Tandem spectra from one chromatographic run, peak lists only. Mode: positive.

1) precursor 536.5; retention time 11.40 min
peak	m/z	intensidad
1	159.0	5
2	227.0	8
3	256.3	7
4	270.3	5
5	284.3	11
6	284.3	6
7	285.3	5
8	533.6	5
9	534.6	8
10	536.6	100

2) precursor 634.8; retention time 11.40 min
peak	m/z	intensidad
1	159.0	42
2	227.0	100
3	294.9	18
4	362.9	69
5	363.9	14
6	430.9	78
7	431.9	19
8	566.9	14
9	632.4	15
10	634.9	12

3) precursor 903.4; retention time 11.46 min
peak	m/z	intensidad
1	227.0	100
2	294.9	17
3	362.9	29
4	430.9	23
5	566.9	16
6	598.8	15
7	634.9	48
8	702.9	19
9	770.9	28
10	903.6	22

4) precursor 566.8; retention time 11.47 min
peak	m/z	intensidad
1	159.0	27
2	227.0	79
3	294.9	30
4	362.9	100
5	363.0	9
6	430.9	65
7	431.9	8
8	492.6	10
9	564.6	16
10	566.6	13

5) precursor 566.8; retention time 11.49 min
peak	m/z	intensidad
1	159.0	34
2	227.0	100
3	294.9	19
4	362.9	99
5	363.9	7
6	364.9	8
7	430.9	71
8	465.5	8
9	498.9	7
10	566.6	7

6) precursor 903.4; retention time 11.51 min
peak	m/z	intensidad
1	159.0	15
2	227.0	100
3	362.9	17
4	363.9	12
5	430.9	41
6	520.2	13
7	523.6	14
8	634.9	16
9	770.8	25
10	838.8	14

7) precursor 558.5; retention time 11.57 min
peak	m/z	intensidad
1	194.5	8
2	227.0	12
3	282.3	6
4	286.9	8
5	312.4	6
6	460.5	6
7	556.5	8
8	556.5	9
9	558.4	9
10	558.6	100

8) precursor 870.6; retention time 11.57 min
peak	m/z	intensidad
1	159.0	26
2	227.0	100
3	228.0	18
4	362.9	30
5	395.1	12
6	430.9	20
7	522.6	14
8	566.9	15
9	866.6	13
10	867.6	18

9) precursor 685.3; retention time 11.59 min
peak	m/z	intensidad
1	227.0	1
2	664.5	1
3	665.5	1
4	683.4	1
5	685.3	1
6	685.4	100

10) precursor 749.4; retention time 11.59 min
peak	m/z	intensidad
1	227.0	6
2	495.3	34
3	496.3	13
4	685.4	13
5	709.4	49
6	710.4	19
7	711.4	22
8	712.4	9
9	746.8	20
10	749.5	100

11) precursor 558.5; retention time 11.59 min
peak	m/z	intensidad
1	218.9	9
2	227.0	11
3	240.9	8
4	302.4	8
5	316.9	9
6	352.9	12
7	420.9	9
8	556.6	9
9	558.3	8
10	558.6	100

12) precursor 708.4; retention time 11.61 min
peak	m/z	intensidad
1	439.2	11
2	495.3	60
3	496.3	19
4	551.3	38
5	552.3	15
6	607.4	21
7	663.5	80
8	664.5	26
9	665.5	10
10	708.5	100

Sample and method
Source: Cyanobacteria
Acquired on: maXis
Preparation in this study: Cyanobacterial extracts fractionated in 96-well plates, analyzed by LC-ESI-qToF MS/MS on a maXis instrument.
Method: LC-ESI-qToF MS/MS, maXis
Data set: Cyanobacteria
